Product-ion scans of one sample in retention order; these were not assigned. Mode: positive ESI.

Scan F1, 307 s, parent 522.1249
114.0343/35.7
116.0533/6.6
121.0883/5.3
142.0341/6.8
144.0149/6.5
144.0447/31.6
151.9850/13.0
160.0427/100.0
161.0449/7.4
179.0477/5.1
184.0763/10.5
186.0538/52.3
187.0521/5.8
188.0617/5.1
199.0839/12.5
200.0398/5.7
215.0291/5.4
215.0795/14.9
228.0762/19.2
241.0308/18.8
243.0212/9.0
243.0832/37.5
244.0818/12.2
245.0370/7.0
250.9972/5.2
268.0460/5.8
285.0303/5.1
287.0153/5.0
287.0514/17.5
383.1101/5.6
384.0945/6.3
402.1094/13.5
403.1169/9.9
405.9644/5.0

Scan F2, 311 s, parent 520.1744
114.0362/15.6
138.0691/3.7
144.0451/79.3
157.9638/3.5
160.0437/100.0
161.0457/4.4
162.0410/7.5
172.0430/6.6
184.0721/9.8
186.0527/11.4
200.0077/3.6
201.0707/5.4
215.0760/3.6
218.0484/8.4
228.0794/13.7
243.0756/15.8
245.0410/7.9
281.1196/6.9
287.0491/32.6
360.0973/3.6
384.0996/4.8
385.0956/3.7
402.1039/9.6

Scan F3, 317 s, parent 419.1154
114.0370/31.7
128.0532/26.6
144.0451/100.0
145.0485/8.2
160.0178/7.2
160.0429/34.5
174.0595/18.7
186.0532/14.4
199.0526/5.6
202.0437/5.6
213.0670/5.3
217.0652/7.8
228.0769/12.1
239.0642/8.0
247.0301/5.5
261.0804/6.0
299.1945/5.7
314.0944/4.9
331.2313/6.5
376.1270/4.9
416.3370/8.0
417.2885/6.2

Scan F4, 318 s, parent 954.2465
144.0459/20.4
151.9841/5.3
160.0425/43.0
161.0463/4.1
186.0552/28.4
215.0803/12.2
226.0969/7.6
243.0755/44.6
244.0830/5.7
252.0372/7.2
269.0786/10.0
270.0868/15.6
287.0490/10.3
323.1233/4.5
324.1389/16.0
341.1378/18.8
342.1343/5.4
355.1552/7.0
356.1527/4.5
362.0786/5.4
368.1231/11.1
376.1310/8.7
400.0943/12.2
402.1110/34.8
403.1136/8.1
434.0806/4.4
475.1118/6.7
521.1162/100.0
522.1189/31.3
523.1156/9.2
553.1410/26.0
554.1417/4.9
763.1843/54.7
764.1827/21.8
765.1818/9.4
795.2026/4.2

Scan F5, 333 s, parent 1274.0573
84.0736/8.6
101.0731/11.7
129.1035/32.5
136.0750/15.4
198.1246/9.0
199.1088/9.6
202.1190/15.7
204.0839/11.5
226.1210/19.9
230.0831/12.4
230.1145/91.2
231.1202/10.2
240.1387/8.8
242.1872/8.3
244.0940/8.2
244.1345/8.0
330.1765/14.2
341.1500/11.9
354.1777/21.6
358.1728/100.0
359.1672/9.4
373.1298/12.9
462.2263/23.2
463.2218/12.7
469.2111/17.5
575.2974/20.1
576.2999/9.2
580.2510/11.5
598.2507/17.2
709.2672/9.6
711.3419/15.6
729.2849/15.0
761.4045/27.3
874.4780/22.3
875.4933/8.6
890.4578/8.6

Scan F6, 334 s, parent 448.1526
87.0292/3.7
113.0582/3.6
114.0366/25.2
115.0219/4.5
128.0550/4.9
142.0324/16.7
144.0448/100.0
144.0778/3.6
160.0441/14.2
172.0527/3.9
174.0595/98.3
176.0474/5.7
186.0553/39.7
200.0365/4.8
201.0690/5.2
202.0487/6.3
204.0698/4.6
227.0734/4.9
228.0779/15.1
229.0870/4.4
232.0651/3.6
241.0545/5.0
243.0222/9.2
243.0717/4.5
245.0357/4.1
246.0437/4.5
251.1147/4.6
259.0517/6.8
270.0866/7.4
271.1007/4.8
281.1320/4.0
287.0492/20.2
288.0553/4.7
289.0412/4.0
339.2622/3.7
416.1188/4.8

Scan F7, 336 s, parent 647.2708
115.0362/2.6
148.0782/3.2
174.0979/3.1
187.0883/5.2
190.0843/6.5
205.0959/4.9
229.0908/2.4
240.1200/3.1
244.1029/2.3
255.1084/12.2
271.1060/4.3
271.1471/3.9
273.1228/3.3
285.1209/8.2
286.1286/4.3
297.1208/2.7
299.1373/100.0
300.1420/24.8
301.1180/9.7
301.1522/4.9
302.1223/3.6
303.1281/3.1
326.1277/3.9
327.1337/10.3
329.1472/3.5
331.1332/3.5
397.1814/3.5
411.1530/2.4
413.1718/4.5
441.1660/12.4
442.1652/2.9
443.1799/7.8
444.1880/4.4
455.2067/2.5
515.2345/3.1
647.2697/24.4

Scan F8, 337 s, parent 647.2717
148.0750/3.5
187.0909/4.3
190.0878/8.5
205.0948/6.0
228.1106/3.1
229.0979/4.7
233.0910/3.6
255.1128/14.6
257.1313/3.4
267.1057/3.1
269.1189/3.2
271.1143/6.7
273.1205/3.2
281.1348/3.5
285.1228/5.1
286.1338/4.2
299.1388/100.0
300.1417/23.0
301.1157/7.2
313.1140/3.5
313.1567/4.9
326.1299/3.2
327.0922/3.1
327.1316/11.1
328.1308/3.6
329.1525/4.5
331.1313/5.0
381.1466/3.9
383.1617/3.6
397.1716/3.9
411.1645/4.0
413.1674/3.3
441.1715/8.3
443.1790/10.3
444.1880/3.2
647.2697/23.4

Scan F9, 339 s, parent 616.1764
297.1282/5.4
311.2582/5.5
313.1550/25.5
433.9483/5.6
454.1958/5.3
497.2262/7.6
557.1650/76.2
558.1536/12.6
558.1923/8.1
559.1707/5.5
616.1760/100.0

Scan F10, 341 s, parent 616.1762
109.0658/5.3
155.1011/4.9
191.1382/5.2
272.1527/4.3
299.1321/4.6
301.1170/4.9
303.1386/7.6
313.1528/45.5
314.1618/13.1
315.1718/8.3
459.1909/4.6
502.0458/4.4
555.1660/7.1
557.1688/48.6
558.1672/22.8
559.1674/6.4
597.2651/5.6
614.1824/8.7
616.1750/100.0

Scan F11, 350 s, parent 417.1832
107.0842/1.8
115.0517/3.7
117.0714/2.1
119.0503/1.2
119.0859/22.4
120.0868/2.2
128.0546/1.4
135.0827/1.5
136.0855/2.4
143.0525/3.6
144.0469/1.8
149.0278/1.5
169.0640/1.7
171.0438/94.7
171.0814/3.4
172.0467/6.6
176.0170/1.3
181.0634/17.3
199.0756/100.0
200.0759/9.4
333.1805/1.3

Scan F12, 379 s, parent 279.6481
86.0984/9.5
95.0813/3.3
104.1082/47.2
110.9754/4.2
112.9922/23.3
118.9213/9.5
124.9989/24.1
126.0074/3.5
131.0011/6.3
135.9240/4.1
136.9318/20.3
149.0122/16.0
154.9417/9.2
162.9473/14.8
163.0192/6.1
166.0639/5.2
167.0255/5.9
172.9512/8.4
180.9534/9.8
181.0262/5.3
184.0738/100.0
185.0761/10.8
190.9635/55.4
192.9568/3.8
198.9687/15.0
208.9707/3.7
210.9691/8.8
216.9781/52.6
219.0615/3.5
224.1099/4.2
228.9785/26.4
240.0341/3.3
240.1019/10.9
246.9881/4.8
258.0487/8.3
273.0048/4.5

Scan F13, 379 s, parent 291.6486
104.1080/36.1
105.0697/5.4
112.9902/11.1
119.0784/4.7
125.0000/13.8
130.9998/7.0
136.9294/15.8
139.0357/4.3
149.0135/15.6
154.9452/6.7
162.9442/13.9
163.0179/7.6
166.0665/5.1
172.9494/10.7
180.9560/4.2
181.0285/8.7
184.0370/4.8
184.0745/100.0
185.0776/9.7
190.9314/5.0
190.9627/44.9
192.9669/6.2
193.0555/4.5
198.9698/16.8
208.9722/4.3
210.9696/14.0
216.9798/65.6
226.0100/4.3
228.9786/18.0
229.0657/4.2
234.9906/4.5
240.1011/7.0
241.1037/3.7
246.9917/4.4
251.0516/3.8
258.0373/11.9

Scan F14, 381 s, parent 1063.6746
104.1077/18.7
105.1110/1.1
184.0741/42.3
185.0775/2.3
258.1108/1.5
483.2505/1.3
502.3315/5.3
503.3345/1.3
520.3417/100.0
521.3447/26.0
522.3475/4.4
526.3307/4.8
527.3349/1.3
534.3578/1.4
542.3237/2.8
543.3292/1.1
544.3417/96.3
545.3455/27.5
546.3476/4.9
558.3575/1.3
623.4442/1.2
647.4415/1.2
1063.6749/27.1

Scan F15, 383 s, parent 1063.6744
104.1076/29.2
105.1109/1.8
184.0743/57.7
185.0770/3.5
258.1107/1.8
483.2499/6.7
484.2527/1.3
502.3319/6.0
503.3341/1.6
520.3407/100.0
521.3438/25.3
522.3464/4.4
526.3304/4.7
527.3334/1.6
534.3542/1.8
542.3237/13.9
543.3286/4.3
544.3412/91.6
545.3453/25.8
546.3453/4.5
558.3607/1.1
1061.6560/1.3
1063.6749/11.9

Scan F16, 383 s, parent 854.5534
86.0974/1.7
104.1078/31.2
105.1121/1.3
146.9828/5.0
337.2749/2.2
483.2488/89.6
484.2534/23.7
485.2567/3.9
542.3221/100.0
543.3259/30.1
544.3290/5.4

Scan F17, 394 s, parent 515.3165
86.0964/4.6
104.1078/53.9
105.1100/1.7
125.0027/1.3
146.9833/19.0
162.9489/1.6
163.0156/1.8
181.0267/1.6
184.0735/9.7
190.9633/2.3
198.9697/2.3
212.0559/1.3
216.9807/8.4
240.1015/5.6
254.9952/2.0
257.2486/1.4
258.0409/1.5
273.0076/1.6
296.9464/2.6
313.2746/32.7
314.2784/2.5
322.9620/1.5
331.2164/1.6
334.9607/3.9
364.0251/1.4
415.2211/3.1
419.2578/2.1
437.1991/2.7
449.1994/3.5
459.2502/100.0
460.2534/4.9
467.2083/2.2
475.2151/1.5
478.2670/3.7
478.3320/14.9
479.3354/5.4

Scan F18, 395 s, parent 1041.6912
104.1081/20.6
184.0744/44.8
185.0777/2.3
258.1118/1.4
478.3309/5.6
479.3362/1.3
496.3418/100.0
497.3453/24.6
498.3475/4.2
510.3568/1.3
528.3471/4.9
529.3502/1.2
546.3580/96.9
547.3615/26.9
548.3635/5.4
560.3735/1.3
599.4433/1.2
1041.6919/23.7

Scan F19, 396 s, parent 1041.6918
104.1081/30.0
105.1119/1.9
184.0744/58.4
185.0782/4.0
258.1121/1.7
313.2762/1.1
459.2450/2.0
478.3320/5.9
479.3391/1.8
485.2616/1.1
496.3412/100.0
497.3458/24.6
498.3468/4.3
510.3622/1.2
518.3245/5.8
519.3273/1.8
520.3408/1.2
522.3539/4.2
528.3489/4.0
529.3516/2.0
544.3395/5.7
545.3456/1.5
546.3580/93.8
547.3606/25.0
548.3671/4.2
560.3736/1.3
599.4398/1.1
1041.6918/12.3

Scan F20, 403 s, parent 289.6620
86.0986/11.3
93.0699/4.9
95.0851/7.0
104.1088/18.7
125.0005/20.7
140.9855/5.5
146.9709/5.6
164.9852/5.8
170.9143/6.6
178.9174/7.1
181.0268/12.1
184.0754/43.3
185.0766/7.5
188.9257/26.5
194.9345/6.7
196.9292/17.3
206.9354/9.1
212.9272/4.6
212.9465/6.0
214.9420/100.0
215.9479/8.3
216.9783/12.8
228.9828/7.8
231.9320/15.6
232.9534/23.0
237.9951/27.4
238.9978/7.5
240.1001/17.1
240.9581/20.8
252.9572/16.5
254.0063/6.1
256.0068/94.4
258.0007/5.1
270.9674/14.0
272.9944/8.7
274.0177/32.2

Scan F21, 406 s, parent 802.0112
86.0992/4.0
104.1076/56.2
105.1094/4.2
118.0870/4.0
125.0019/3.4
133.0868/3.5
146.9827/10.0
147.0464/3.2
184.0749/100.0
185.0773/4.4
240.1011/5.2
346.0346/2.8
443.2528/4.6
445.2651/4.5
478.3327/5.3
485.2338/3.9
485.2739/10.1
502.3349/7.2
503.3237/3.2
504.2798/3.1
504.3477/16.2
505.3568/6.1
522.3426/6.8
541.3244/2.8
541.8638/2.9
544.3465/11.3
545.3519/5.3
575.5018/2.7
593.3105/2.8
622.5005/3.0
745.5137/3.3

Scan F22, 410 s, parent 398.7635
125.0023/17.1
133.9699/7.2
148.9646/2.9
161.0120/3.5
163.0129/15.7
165.0112/2.8
169.0553/4.1
179.0208/3.1
180.9538/2.7
181.0260/3.2
184.0770/13.5
193.2022/2.9
197.0350/2.8
198.9689/2.8
216.9815/6.7
217.0750/3.5
219.0852/3.5
240.0097/3.2
257.1081/3.7
258.0362/2.8
275.1503/3.3
283.2647/3.1
313.2061/5.7
317.1882/4.8
319.1961/21.3
320.1969/5.0
331.1813/4.3
331.2201/9.4
332.2227/4.0
337.2064/100.0
338.2109/22.4
339.2196/10.5
340.1950/3.3
341.2032/4.0
355.2176/20.4

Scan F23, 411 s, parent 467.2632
162.9501/2.5
184.0472/2.6
184.0737/5.7
249.0904/2.5
269.2354/3.0
292.3029/5.6
293.3061/4.8
309.0318/2.5
331.2064/2.6
337.2002/4.4
343.1936/2.5
347.1874/2.5
355.2234/2.7
372.2984/2.4
393.1873/3.1
411.2007/4.1
412.2074/3.8
428.2175/2.6
465.2423/11.2
467.2662/100.0

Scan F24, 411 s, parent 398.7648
83.0532/2.1
85.0297/2.5
86.0952/5.9
124.9832/2.9
125.0026/12.7
131.9756/2.0
132.0827/2.7
133.9718/2.6
146.9975/3.6
163.0163/17.5
164.0195/2.1
166.0674/2.9
181.0300/7.3
184.0739/7.5
185.0723/2.8
190.9667/3.5
193.0366/2.2
216.9809/9.4
224.1144/2.6
239.0945/2.7
247.9301/2.2
257.1186/3.3
261.1153/2.3
313.2034/4.8
319.1959/25.2
320.2043/5.9
323.1683/2.0
331.2194/14.9
337.2057/100.0
338.2052/18.7
339.2222/13.2
340.2183/3.5
341.2010/5.6
355.2133/12.3
356.2177/3.3
357.2298/4.0

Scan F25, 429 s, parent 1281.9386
104.1089/2.0
146.9816/1.3
184.0747/100.0
185.0781/4.5
198.0911/2.1
506.3677/1.7
522.3603/1.4
524.3738/18.1
525.3768/3.5
526.3849/1.2
538.3937/1.5
546.3625/1.1
721.4583/1.0
758.4984/1.2
758.5775/17.7
759.5749/10.1
760.5900/3.6
761.5959/1.6
780.5634/5.0
781.5579/1.6
1281.9303/3.3

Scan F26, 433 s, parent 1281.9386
104.1079/6.4
184.0748/100.0
185.0780/5.5
506.3640/2.4
524.3741/51.6
525.3772/13.9
526.3797/2.7
538.3893/1.7
758.5735/42.2
759.5770/20.2
760.5870/10.2
761.5897/2.3
861.6672/1.3
1281.9368/17.9

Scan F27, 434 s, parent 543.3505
86.0973/3.4
104.0810/1.2
104.1081/42.7
105.1108/1.7
109.1028/1.0
146.9824/13.7
164.9934/1.3
181.0273/1.1
184.0742/10.2
185.0779/1.7
216.9783/5.4
240.0988/3.7
308.9500/1.0
334.9605/1.6
341.3069/24.1
342.3089/3.0
359.2545/1.3
443.2548/2.3
447.2834/1.0
465.2302/1.4
477.2316/3.4
487.2819/100.0
488.2861/6.9
495.2438/1.8
506.2981/3.0
506.3636/11.9
507.3669/2.1
513.8109/1.1

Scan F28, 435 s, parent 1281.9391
104.1080/5.3
184.0745/100.0
185.0782/5.1
198.0908/1.1
506.3639/2.2
524.3735/47.4
525.3773/13.0
526.3795/1.9
538.3903/1.3
758.5736/39.3
759.5767/17.1
760.5857/8.6
761.5922/2.4
861.6710/1.2
1281.9395/15.4

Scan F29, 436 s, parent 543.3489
86.0970/3.1
104.1085/43.7
125.0026/2.0
146.9825/20.9
164.9931/1.1
181.0333/1.8
184.0740/21.1
185.0785/1.4
198.9661/1.7
216.9797/5.4
228.9805/1.1
240.0781/1.1
240.1016/2.5
273.0092/1.2
299.0638/10.5
300.0598/3.5
301.0628/2.4
334.9619/2.4
337.2012/1.1
341.2281/1.5
341.3078/25.6
342.3036/2.6
359.2506/1.2
364.0260/1.1
443.2556/2.9
447.2160/1.1
447.2906/2.3
465.2336/1.2
477.2305/1.8
485.2654/1.3
487.2821/100.0
488.2838/8.1
503.2438/1.7
506.3022/1.5
506.3639/5.4
507.3643/2.3

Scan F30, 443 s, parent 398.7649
86.0969/9.8
98.9825/2.2
104.1090/3.3
125.0017/16.3
133.9740/4.6
136.9344/2.1
146.9748/2.2
163.0173/18.0
165.0070/2.7
172.9589/2.3
181.0190/2.8
184.0743/11.7
185.0775/5.7
198.9747/3.4
212.9469/2.5
216.9790/7.5
224.1056/2.3
239.2394/2.6
257.1014/2.9
258.0464/2.3
295.1977/3.9
311.2999/5.2
313.2035/4.6
319.1945/22.4
320.1994/6.2
321.2119/2.2
331.2160/12.3
332.2263/4.3
337.2056/100.0
338.2076/29.0
339.2207/19.2
340.2260/2.1
341.2049/2.1
355.2197/23.7
356.2203/5.4
357.2347/3.3

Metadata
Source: Homo sapiens
Acquired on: maXis
Material: plasma
Title: S aureus infection biomarkers
Keywords: GNPS, Metabolomics, plasma, human
